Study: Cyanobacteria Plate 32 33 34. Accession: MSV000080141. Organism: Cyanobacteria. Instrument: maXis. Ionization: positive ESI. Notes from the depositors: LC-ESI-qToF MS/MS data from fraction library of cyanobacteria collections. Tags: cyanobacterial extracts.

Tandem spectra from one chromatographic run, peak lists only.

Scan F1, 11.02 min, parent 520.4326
> 50 %: m/z 520.433
10–50 %: m/z 264.192
≤ 10 %: m/z 518.442, 475.380, 270.318, 265.189, 209.113

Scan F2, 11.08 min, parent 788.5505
> 50 %: m/z 665.439, 607.402, 535.328, 505.333, 433.277, 389.249, 313.272, 233.174, 215.144, 175.133, 161.117, 117.092, 115.074, 101.062

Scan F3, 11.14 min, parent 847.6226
> 50 %: m/z 847.624
10–50 %: m/z 845.607, 843.671, 839.572, 781.520, 665.442, 447.293, 311.292, 186.122, 175.133, 173.114, 117.091, 115.075, 101.063

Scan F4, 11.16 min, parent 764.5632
> 50 %: m/z 764.565
10–50 %: m/z 685.428, 665.445, 219.158, 175.133, 157.100
≤ 10 %: m/z 761.539, 658.449, 651.431, 549.361, 505.331, 389.246, 173.119, 161.116

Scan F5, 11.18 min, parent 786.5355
> 50 %: m/z 124.087
10–50 %: m/z 663.454, 495.265, 125.083, 123.093
≤ 10 %: m/z 723.497, 664.458, 607.394, 552.329, 551.328, 491.318, 175.131, 161.116, 117.090

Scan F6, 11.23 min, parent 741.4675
> 50 %: m/z 663.454, 495.266
10–50 %: m/z 665.457, 664.456, 607.392, 552.329, 551.327, 496.269, 439.204
≤ 10 %: m/z 608.396, 553.328, 497.272, 440.204, 383.141

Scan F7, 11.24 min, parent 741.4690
> 50 %: m/z 663.455, 495.267
10–50 %: m/z 664.459, 607.393, 552.330, 551.330, 496.271, 439.206
≤ 10 %: m/z 724.570, 665.462, 608.392, 497.269, 440.208, 383.140

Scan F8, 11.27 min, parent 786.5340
> 50 %: m/z 124.087
10–50 %: m/z 664.455, 663.452, 551.329, 495.265, 125.084, 123.092
≤ 10 %: m/z 786.534, 665.459, 607.391, 552.331, 496.266, 439.202, 126.081

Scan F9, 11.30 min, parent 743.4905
> 50 %: m/z 663.454, 495.266
10–50 %: m/z 664.455, 607.388, 552.332, 551.328, 496.268, 439.203
≤ 10 %: m/z 741.611, 665.459, 440.205, 383.137, 380.319, 262.251

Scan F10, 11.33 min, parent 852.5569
> 50 %: m/z 190.108
10–50 %: m/z 781.531, 621.420, 607.407, 598.404, 540.355, 447.294, 233.173, 189.112, 173.119, 133.086, 130.088, 117.091, 115.074

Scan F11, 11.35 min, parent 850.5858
> 50 %: m/z 190.108
10–50 %: m/z 839.562, 825.551, 795.544, 665.437, 607.404, 563.372, 549.360, 491.320, 453.293, 231.158, 173.117, 161.116, 117.092

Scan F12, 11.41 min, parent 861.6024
> 50 %: m/z 861.604
10–50 %: m/z 857.651, 282.250, 281.248
≤ 10 %: m/z 858.651, 857.910, 738.507, 607.402, 505.330, 489.310, 215.143, 175.132, 159.137, 117.095

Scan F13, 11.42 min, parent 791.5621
> 50 %: m/z 791.566, 124.087
10–50 %: m/z 664.458, 313.273, 256.235, 233.180, 161.119, 130.160, 130.098, 127.086, 125.083
≤ 10 %: m/z 788.531, 665.451, 424.265

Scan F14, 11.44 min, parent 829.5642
> 50 %: m/z 166.098
10–50 %: m/z 165.113, 124.087
≤ 10 %: m/z 781.529, 723.495, 685.446, 277.197, 219.160, 175.133, 167.095, 164.105, 163.097, 161.116, 117.090

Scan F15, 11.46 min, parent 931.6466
> 50 %: m/z 931.647
10–50 %: m/z 927.701, 686.444, 685.435, 651.417, 637.421, 621.419, 308.269, 307.263, 269.244, 268.114, 237.155, 147.104, 117.096

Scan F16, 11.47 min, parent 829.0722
> 50 %: m/z 166.097
10–50 %: m/z 167.099, 165.112, 124.085
≤ 10 %: m/z 781.518, 622.418, 563.365, 219.157, 168.113, 164.118, 163.122, 163.095, 162.101, 161.118

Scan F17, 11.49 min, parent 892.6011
> 50 %: m/z 889.573, 888.571, 592.263
10–50 %: m/z 890.571, 887.568, 611.275, 610.269, 609.267, 593.263, 591.258
≤ 10 %: m/z 532.244, 531.236, 233.178, 161.119

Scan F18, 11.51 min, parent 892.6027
> 50 %: m/z 889.572, 888.570, 592.262, 591.260
10–50 %: m/z 892.608, 890.576, 870.559, 611.277, 610.272, 609.267, 608.259, 593.265, 532.244, 117.094

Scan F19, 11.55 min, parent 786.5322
> 50 %: m/z 124.087
10–50 %: m/z 125.084, 123.091
≤ 10 %: m/z 664.459, 663.451, 607.393, 552.327, 551.329, 495.264, 433.273, 175.134, 126.085, 126.064, 117.089

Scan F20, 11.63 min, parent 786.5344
> 50 %: m/z 124.087
10–50 %: m/z 125.084, 123.092
≤ 10 %: m/z 767.506, 723.478, 665.453, 664.451, 663.451, 607.398, 551.323, 549.357, 495.266, 313.267, 175.129

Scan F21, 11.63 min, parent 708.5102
> 50 %: m/z 708.514, 663.453, 495.266
10–50 %: m/z 665.463, 664.457, 621.405, 608.387, 593.379, 563.380, 552.329, 551.327, 496.269, 439.203, 289.200

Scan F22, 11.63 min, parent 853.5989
> 50 %: m/z 190.108
10–50 %: m/z 795.542, 781.520, 767.510, 709.471, 665.442, 621.415, 608.405, 564.379, 505.334, 357.221, 175.134, 117.093, 115.075

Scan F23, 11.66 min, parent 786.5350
> 50 %: m/z 124.087
10–50 %: m/z 663.451, 125.085
≤ 10 %: m/z 665.446, 664.451, 607.401, 563.373, 549.360, 496.271, 495.264, 439.206, 173.116, 123.092, 117.091

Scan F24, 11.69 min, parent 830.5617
> 50 %: m/z 166.098
10–50 %: m/z 167.099, 165.112, 117.090
≤ 10 %: m/z 830.573, 828.558, 679.457, 621.412, 563.384, 491.316, 168.112, 164.115, 148.086, 124.088

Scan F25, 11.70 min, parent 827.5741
> 50 %: m/z 166.098
10–50 %: m/z 167.100, 165.112, 162.103
≤ 10 %: m/z 825.547, 737.501, 665.439, 607.397, 491.318, 431.274, 164.116, 163.099, 124.089, 115.076

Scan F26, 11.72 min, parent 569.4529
> 50 %: m/z 569.453
≤ 10 %: m/z 427.320

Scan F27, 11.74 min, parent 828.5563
> 50 %: m/z 166.098
10–50 %: m/z 665.445, 167.100, 165.114, 164.118, 163.098
≤ 10 %: m/z 825.565, 680.462, 607.403, 313.196, 233.177, 175.133, 124.089, 115.076

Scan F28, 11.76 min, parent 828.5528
> 50 %: m/z 166.097
10–50 %: m/z 167.100, 165.114
≤ 10 %: m/z 828.561, 767.512, 435.271, 175.129, 173.117, 168.145, 163.097, 162.101, 117.091, 115.074, 103.075

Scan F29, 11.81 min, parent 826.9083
> 50 %: m/z 166.098
10–50 %: m/z 607.398, 549.357, 491.322, 447.294, 167.092, 165.113, 164.117, 157.104, 124.087
≤ 10 %: m/z 781.536, 679.459, 438.280, 168.101

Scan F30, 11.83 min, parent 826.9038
> 50 %: m/z 166.098
10–50 %: m/z 723.490, 175.134, 165.113, 162.103, 161.117, 124.087, 117.091, 115.075
≤ 10 %: m/z 665.444, 607.407, 505.337, 491.308, 167.099

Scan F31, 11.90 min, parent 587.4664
> 50 %: m/z 587.467
≤ 10 %: m/z 585.452, 549.472, 336.190, 335.184

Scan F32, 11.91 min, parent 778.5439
> 50 %: m/z 776.537, 775.536
10–50 %: m/z 778.547, 563.373, 505.340, 498.313, 497.310, 433.811, 259.171, 231.161, 215.146, 177.116, 117.089, 113.108

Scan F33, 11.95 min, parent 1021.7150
> 50 %: m/z 1021.715
10–50 %: m/z 309.279, 277.219
≤ 10 %: m/z 1018.768, 1017.760, 1016.768, 811.529, 310.286, 278.216, 234.191, 233.182, 213.150

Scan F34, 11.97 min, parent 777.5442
> 50 %: m/z 777.549, 775.536
10–50 %: m/z 679.460, 665.448, 621.418, 505.326, 504.318, 175.130, 161.119, 117.091, 116.082, 115.074, 111.092, 110.071

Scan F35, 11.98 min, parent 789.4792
> 50 %: m/z 124.087
10–50 %: m/z 789.480, 125.083
≤ 10 %: m/z 664.459, 663.450, 651.439, 621.412, 619.403, 563.466, 447.292, 173.119, 130.097, 123.094, 115.076

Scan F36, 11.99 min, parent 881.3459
> 50 %: m/z 881.347, 877.923, 877.589, 877.261, 876.925, 723.490, 117.091
10–50 %: m/z 878.265, 767.518, 665.442, 607.403, 563.377, 161.115, 115.074

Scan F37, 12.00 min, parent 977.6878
> 50 %: m/z 977.689
10–50 %: m/z 973.731, 309.279
≤ 10 %: m/z 975.747, 972.743, 825.556, 811.544, 665.446, 627.398, 310.283, 192.127, 186.125, 175.133, 173.115

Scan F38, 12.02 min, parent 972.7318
> 50 %: m/z 972.735, 309.278
10–50 %: m/z 310.280, 277.215
≤ 10 %: m/z 311.281, 310.324, 309.174, 295.222, 255.153, 233.186, 165.094, 149.097, 147.081, 133.086

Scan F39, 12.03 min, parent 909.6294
> 50 %: m/z 907.646
10–50 %: m/z 905.624, 753.494, 651.420, 607.400, 549.361, 173.115
≤ 10 %: m/z 907.738, 839.565, 389.252, 233.175, 219.160, 175.131, 117.091

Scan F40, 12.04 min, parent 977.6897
> 50 %: m/z 977.689
10–50 %: m/z 310.283, 309.278
≤ 10 %: m/z 974.736, 974.653, 974.322, 973.734, 972.735, 855.558, 767.516, 628.758, 447.290, 161.116, 117.095

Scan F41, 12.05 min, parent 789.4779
> 50 %: m/z 124.087
10–50 %: m/z 789.478, 563.465, 125.083
≤ 10 %: m/z 723.482, 679.456, 664.453, 663.449, 607.399, 495.263, 325.233, 127.085, 125.107, 123.091

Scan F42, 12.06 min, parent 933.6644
> 50 %: m/z 933.666
10–50 %: m/z 929.711, 310.280, 309.279
≤ 10 %: m/z 931.718, 930.715, 928.711, 607.404, 491.307, 311.289, 277.212, 268.118, 173.120, 113.058

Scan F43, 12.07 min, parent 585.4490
> 50 %: m/z 585.451
≤ 10 %: m/z 583.462, 583.448, 542.456, 541.459

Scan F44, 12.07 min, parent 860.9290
> 50 %: m/z 858.667, 283.264
10–50 %: m/z 860.930, 857.503, 709.474, 665.444, 505.337, 284.266, 233.175, 175.134, 117.090
≤ 10 %: m/z 723.484, 621.416, 607.402

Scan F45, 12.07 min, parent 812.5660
> 50 %: m/z 812.575, 737.492, 723.487, 679.462, 665.448, 563.374, 505.336, 255.189, 175.133, 151.103, 150.103, 149.108, 148.088, 115.079

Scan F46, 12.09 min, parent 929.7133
> 50 %: m/z 309.280
10–50 %: m/z 929.714, 310.284, 277.215, 233.189
≤ 10 %: m/z 926.613, 781.532, 709.477, 679.448, 607.412, 353.303, 311.286, 149.098, 147.080

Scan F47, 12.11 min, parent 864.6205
> 50 %: m/z 864.625, 862.916, 862.582, 862.248
10–50 %: m/z 862.684, 861.596, 861.276, 505.338, 491.320, 233.177, 204.123, 179.116, 175.133, 117.090

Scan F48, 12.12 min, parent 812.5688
> 50 %: m/z 723.490, 679.460, 665.450, 589.477, 563.378, 175.132, 173.119, 161.115, 152.082, 150.101, 148.086
10–50 %: m/z 620.403, 484.325, 151.122

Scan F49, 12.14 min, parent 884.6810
> 50 %: m/z 309.279
10–50 %: m/z 884.681, 591.257, 310.282
≤ 10 %: m/z 881.601, 621.415, 609.270, 608.262, 531.237, 311.286, 278.215, 277.217, 233.188, 147.080

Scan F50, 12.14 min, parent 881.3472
> 50 %: m/z 309.279
10–50 %: m/z 310.281
≤ 10 %: m/z 881.351, 877.915, 877.594, 877.260, 811.470, 723.478, 620.416, 593.382, 277.217, 233.192, 165.092, 117.089

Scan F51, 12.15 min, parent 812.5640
> 50 %: m/z 283.263
10–50 %: m/z 679.455, 665.444, 622.418, 621.418, 607.406, 583.251, 549.358, 447.291, 233.173, 175.133, 173.119, 152.080, 148.088

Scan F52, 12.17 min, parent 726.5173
> 50 %: m/z 685.436
10–50 %: m/z 726.520, 687.440, 686.437
≤ 10 %: m/z 688.448, 664.455, 663.454, 497.308

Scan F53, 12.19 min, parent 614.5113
> 50 %: m/z 614.512
≤ 10 %: m/z 553.461, 552.451, 473.378, 472.376, 363.229, 362.231, 246.145

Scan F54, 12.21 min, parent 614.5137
> 50 %: m/z 614.513
≤ 10 %: m/z 612.632, 612.481, 556.446, 541.445, 485.402, 473.376, 472.378, 363.231, 362.228, 248.148, 247.131, 220.103

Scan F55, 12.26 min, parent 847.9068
> 50 %: m/z 845.611
10–50 %: m/z 847.906, 845.906, 845.332, 845.076, 844.832, 781.524, 723.488, 665.447, 606.382, 563.377, 389.254, 175.134, 157.100

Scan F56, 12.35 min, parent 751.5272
> 50 %: m/z 751.533
10–50 %: m/z 681.442, 593.375, 497.310, 495.296, 491.319, 460.305, 284.207
≤ 10 %: m/z 666.458, 642.427, 533.839, 351.215, 313.274, 309.289

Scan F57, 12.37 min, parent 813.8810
> 50 %: m/z 811.461
10–50 %: m/z 813.882, 812.228, 811.627, 811.548, 781.536, 622.421, 590.481, 589.482, 583.257, 563.373, 237.158, 161.117, 117.092
